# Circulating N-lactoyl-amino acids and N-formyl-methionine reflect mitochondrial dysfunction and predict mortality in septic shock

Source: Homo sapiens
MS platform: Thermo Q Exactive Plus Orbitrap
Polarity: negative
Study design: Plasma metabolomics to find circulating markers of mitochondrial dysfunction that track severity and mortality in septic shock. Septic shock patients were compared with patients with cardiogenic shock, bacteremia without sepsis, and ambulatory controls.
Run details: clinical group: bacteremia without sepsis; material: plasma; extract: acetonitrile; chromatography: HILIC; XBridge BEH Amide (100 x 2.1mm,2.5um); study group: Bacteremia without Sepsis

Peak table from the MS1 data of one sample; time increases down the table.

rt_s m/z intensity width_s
319 292.073 4.1e5 6
319 325.041 4.0e5 5
319 328.104 3.2e5 6
319 350.114 2.7e5 6
319 325.095 2.6e5 5
319 224.980 2.2e5 6
319 134.895 2.2e5 6
319 263.077 1.7e5 5
319 369.067 1.5e5 5
319 123.009 1.1e5 13
319 415.184 1.0e5 6
319 213.024 9.2e4 8
319 151.040 7.4e4 13
320 101.061 9.3e5 18
320 404.102 1.9e5 5
320 486.148 1.5e5 5
320 145.034 1.2e5 5
320 264.055 1.1e5 7
322 135.026 5.8e5 5
322 280.083 4.8e5 5
322 375.115 4.5e5 4
322 321.114 3.6e5 5
322 359.099 3.4e5 4
322 157.062 2.7e5 5
322 160.062 2.2e5 6
322 215.093 1.9e5 9
322 245.114 1.0e5 5
322 138.020 8.7e4 11
323 329.109 6.7e5 5
323 185.082 6.4e5 5
323 243.135 6.3e5 6
323 394.136 3.1e5 4
323 92.026 7.6e4 10
324 163.061 2.7e5 9
324 84.009 1.8e5 5
324 94.981 1.4e5 13
324 172.986 1.2e5 4
324 248.973 1.0e5 10
324 448.847 7.0e4 7
325 101.061 8.6e5 13
325 215.104 2.5e5 6
325 253.093 2.2e5 10
325 378.104 1.6e5 5
325 371.119 1.6e5 4
325 313.114 1.1e5 8
325 127.051 1.0e5 5
325 141.067 8.6e4 6
325 94.030 7.8e4 8
325 294.960 6.7e4 6
326 337.055 8.4e5 6
326 238.093 5.1e5 6
326 233.007 2.9e5 7
326 168.991 2.7e5 6
326 343.074 2.5e5 6
326 190.011 2.3e5 14
326 435.031 2.0e5 7
326 247.023 2.0e5 7
326 200.033 1.9e5 5
326 341.112 1.8e5 5
326 244.113 1.5e5 15
326 217.012 1.5e5 9
326 212.033 1.4e5 12
326 151.061 1.4e5 18
326 295.103 1.4e5 6
326 297.103 1.4e5 5
326 263.018 1.3e5 5
326 127.040 1.1e5 10
326 97.965 7.5e4 16
326 145.051 7.3e4 13
326 127.077 6.7e4 7
328 289.033 9.8e5 5
328 392.880 9.3e5 16
328 212.957 9.0e5 16
328 588.834 7.5e5 12
328 846.803 7.1e5 6
328 490.857 5.4e5 15
328 277.033 4.8e5 12
328 187.001 4.4e5 13
328 156.980 3.9e5 14
328 538.896 3.1e5 5
328 865.782 3.0e5 7
328 156.969 2.9e5 10
328 172.041 2.7e5 6
328 648.853 2.6e5 13
328 157.003 2.5e5 13
328 354.925 2.3e5 13
328 158.998 2.0e5 14
328 532.925 1.6e5 9
328 650.853 1.5e5 10
328 170.970 1.2e5 5
328 295.907 1.2e5 15
328 534.884 1.2e5 8
328 412.908 1.0e5 12
328 171.006 8.9e4 15
328 338.969 7.6e4 10
328 283.053 7.2e4 6
329 452.902 5.0e5 13
329 132.946 4.2e5 14
329 550.878 4.0e5 12
329 454.919 3.9e5 7
329 141.974 3.8e5 12
329 238.994 3.8e5 9
329 434.948 3.3e5 8
329 143.970 2.7e5 12
329 552.896 2.1e5 7
329 157.011 2.1e5 8
329 552.877 1.9e5 12
329 884.763 1.8e5 7
329 606.864 1.7e5 13
329 214.956 1.7e5 14
329 134.944 1.6e5 14
329 375.010 1.3e5 12
329 644.800 7.7e4 8
329 391.897 7.6e4 15
329 199.038 6.8e4 13
330 686.811 7.5e5 12
330 335.930 6.3e5 12
330 336.971 5.0e5 10
330 744.853 4.9e5 7
330 356.941 4.1e5 10
330 310.115 4.1e5 6
330 784.788 3.9e5 10
330 338.929 3.6e5 12
330 604.866 3.3e5 12
330 433.907 2.7e5 9
330 882.765 2.0e5 9
330 285.086 2.0e5 5
330 290.089 1.9e5 5
330 237.953 1.9e5 12
330 158.982 1.7e5 9
330 108.013 1.7e5 6
330 842.830 1.7e5 7
330 461.938 1.6e5 5
330 143.978 1.5e5 14
330 217.119 9.0e4 5
330 139.000 8.3e4 15
330 510.885 8.2e4 9
330 650.876 8.0e4 7
330 296.919 7.6e4 6
331 423.982 9.8e5 6
331 326.005 8.4e5 7
331 128.035 7.0e5 6
331 521.958 5.0e5 6
331 187.109 4.8e5 7
331 91.048 4.0e5 8
331 97.977 3.9e5 9
331 230.007 3.3e5 6
331 363.961 3.2e5 7
331 299.065 3.1e5 5
331 619.936 2.7e5 5
331 211.013 2.4e5 6
331 144.973 2.2e5 14
331 436.906 2.1e5 10
331 262.063 2.0e5 5
331 240.952 1.3e5 13
331 328.003 1.3e5 7
331 209.033 1.3e5 7
331 265.984 1.2e5 6
331 212.054 1.2e5 6
331 293.919 1.2e5 16
331 214.013 1.2e5 7
331 776.889 1.1e5 6
331 531.884 1.0e5 8
331 720.847 8.1e4 6
331 844.828 8.1e4 6
331 353.168 7.7e4 7
331 258.964 7.5e4 8
331 523.939 7.2e4 5
331 356.923 6.4e4 8
332 283.995 1.3e6 7
332 580.936 9.9e5 6
332 414.008 7.8e5 5
332 223.062 7.6e5 6
332 173.054 6.4e5 7
332 577.925 6.2e5 6
332 417.018 6.2e5 6
332 440.948 6.1e5 6
332 342.971 6.0e5 6
332 172.012 5.5e5 7
332 316.031 4.9e5 5
332 511.985 4.8e5 5
332 678.913 4.1e5 6
332 582.934 4.1e5 6
332 514.995 4.0e5 5
332 339.961 3.8e5 6
332 170.043 3.8e5 7
332 169.002 3.7e5 6
332 93.055 3.4e5 6
332 437.938 3.3e5 6
332 319.041 3.2e5 5
332 296.901 3.1e5 18
332 175.012 3.1e5 7
332 289.003 3.0e5 6
332 675.903 2.9e5 5
332 609.962 2.7e5 3
332 191.007 2.7e5 7
332 147.017 2.6e5 5
332 256.947 2.3e5 18
332 579.924 2.3e5 5
332 326.940 2.2e5 6
332 187.997 2.0e5 6
332 538.925 1.8e5 6
332 140.979 1.7e5 14
332 718.848 1.7e5 6
332 620.870 1.6e5 6
332 535.915 1.6e5 6
332 144.007 1.5e5 6
332 344.969 1.4e5 5
332 323.930 1.4e5 7
332 442.946 1.4e5 5
332 146.025 1.3e5 16
332 241.984 1.3e5 6
332 484.938 1.3e5 6
332 219.051 1.3e5 8
332 715.839 1.1e5 6
332 522.893 9.4e4 5
332 265.044 8.6e4 9
332 340.927 8.4e4 8
332 309.070 8.1e4 6
332 122.960 8.1e4 9
332 222.048 6.6e4 7
332 309.119 6.3e4 5
333 271.114 8.8e5 9
333 92.048 2.9e5 6
333 410.998 2.9e5 5
333 266.055 2.8e5 8
333 170.033 2.7e5 6
333 88.068 2.3e5 7
333 172.002 2.3e5 8
333 365.135 2.2e5 5
333 257.065 2.1e5 5
333 116.979 2.1e5 18
333 219.038 1.8e5 7
333 454.900 1.8e5 12
333 244.994 1.8e5 6
333 89.038 1.7e5 7
333 326.016 1.6e5 5
333 337.928 1.4e5 10
333 115.076 1.3e5 32
333 424.917 1.3e5 7
333 316.134 1.1e5 12
333 690.809 1.0e5 9
333 213.961 7.5e4 10
333 394.859 7.0e4 19
333 191.021 6.9e4 5
335 228.039 1.3e6 6
335 130.062 1.3e6 6
335 157.057 1.2e6 13
335 231.058 1.0e6 5
335 133.081 9.0e5 5
335 156.928 8.3e5 9
335 168.078 6.1e5 12
335 260.076 3.8e5 5
336 268.104 5.7e5 10
336 397.078 3.9e5 5
336 277.134 3.4e5 13
336 274.124 2.2e5 10
336 331.138 1.5e5 5
336 328.127 1.4e5 8
337 83.025 1.1e6 9
337 119.017 7.7e5 7
337 179.038 3.7e5 7
337 156.924 3.3e5 12
337 394.878 2.7e5 16
337 214.024 2.2e5 6
337 271.071 1.9e5 6
337 311.099 1.9e5 6
337 211.083 1.6e5 13
337 156.964 1.4e5 14
337 139.994 1.2e5 19
337 263.018 1.1e5 6
337 157.011 8.9e4 8
337 214.049 7.7e4 6
337 72.017 7.4e4 7
338 248.065 1.2e6 5
338 245.055 6.7e5 5
338 209.067 3.6e5 6
338 116.047 3.1e5 6
338 83.014 3.1e5 9
338 286.060 2.8e5 6
338 237.062 2.3e5 5
338 203.056 2.1e5 6
338 227.104 1.5e5 7
338 265.075 1.4e5 7
338 120.038 1.0e5 8
338 144.039 9.5e4 8
338 351.111 9.4e4 7
338 448.847 9.4e4 6
338 157.062 8.5e4 9
338 166.062 7.0e4 7
339 193.035 5.6e5 8
339 199.002 5.4e5 5
339 327.153 3.9e5 5
339 318.096 3.8e5 5
339 252.893 3.3e5 8
339 155.046 3.0e5 7
339 203.104 2.6e5 5
339 212.160 2.4e5 5
339 351.961 2.4e5 5
339 350.870 2.1e5 10
339 411.982 1.8e5 5
339 160.949 1.8e5 6
339 287.065 1.8e5 5
339 314.005 1.8e5 5
339 256.086 1.8e5 4
339 119.046 1.7e5 9
339 222.070 1.7e5 9
339 269.088 1.6e5 7
339 328.068 1.5e5 5
339 196.926 1.3e5 13
339 430.157 1.1e5 5
339 334.838 1.1e5 6
339 296.882 1.1e5 5
339 144.067 9.8e4 10
339 292.044 9.2e4 6
339 92.026 9.2e4 9
339 171.139 9.2e4 25
339 199.013 8.9e4 5
339 214.960 7.8e4 6
339 84.009 7.0e4 5
339 134.047 6.9e4 6
339 171.103 6.4e4 5
340 72.009 1.2e6 7
340 105.019 6.5e5 7
340 117.019 6.1e5 5
340 156.007 6.1e5 5
340 159.066 3.4e5 5
340 147.030 3.4e5 7
340 236.861 3.1e5 6
340 215.093 2.6e5 9
340 116.960 2.4e5 7
340 91.030 1.9e5 8
340 138.020 9.0e4 7
340 283.264 8.5e4 5
340 175.025 8.1e4 6
342 191.056 9.9e5 8
342 101.061 9.0e5 44
342 281.108 7.1e5 4
342 145.051 4.0e5 5
342 337.095 1.8e5 8
342 103.004 1.8e5 5
342 133.051 7.0e4 7
343 119.017 1.0e6 5
343 278.986 1.0e6 3
343 127.051 9.9e5 5
343 155.002 8.5e5 8
343 182.032 8.2e5 7
343 366.109 5.7e5 6
343 196.983 5.7e5 3
343 179.038 5.3e5 8
343 105.038 5.2e5 9
343 336.971 4.2e5 3
344 263.097 1.2e6 5
344 364.060 1.1e6 5
344 173.053 8.1e5 6
344 170.043 5.4e5 8
344 442.993 5.2e5 6
344 524.996 4.4e5 5
344 212.054 3.8e5 7
344 209.054 3.5e5 5
344 198.027 2.2e5 5
344 116.024 1.5e5 7
345 446.063 8.8e5 6
345 360.027 4.7e5 6
345 196.020 4.4e5 6
345 528.066 4.3e5 6
345 173.046 4.3e5 3
345 442.030 4.1e5 6
345 672.971 3.9e5 7
345 70.339 3.6e5 3
345 222.912 3.5e5 7
345 590.968 3.5e5 9
345 278.024 3.4e5 6
345 418.012 3.3e5 5
345 171.028 3.1e5 33
345 500.014 3.0e5 5
345 754.974 2.8e5 9
345 157.050 2.4e5 5
345 153.017 2.1e5 10
345 142.014 1.8e5 8
345 123.956 1.3e5 22
346 455.014 9.3e5 33
346 568.049 9.2e5 6
346 730.049 9.1e5 5
346 731.013 7.7e5 6
346 732.056 5.0e5 6
346 223.128 3.7e5 33
346 813.016 3.3e5 6
346 672.007 3.2e5 6
346 524.032 3.0e5 6
346 114.018 3.0e5 8
346 590.004 2.9e5 6
346 754.010 2.6e5 8
346 97.027 2.5e5 24
346 292.011 2.4e5 18
346 508.001 2.1e5 5
346 544.899 1.8e5 5
346 468.695 1.7e5 14
346 334.049 1.6e5 6
346 82.114 1.4e5 6
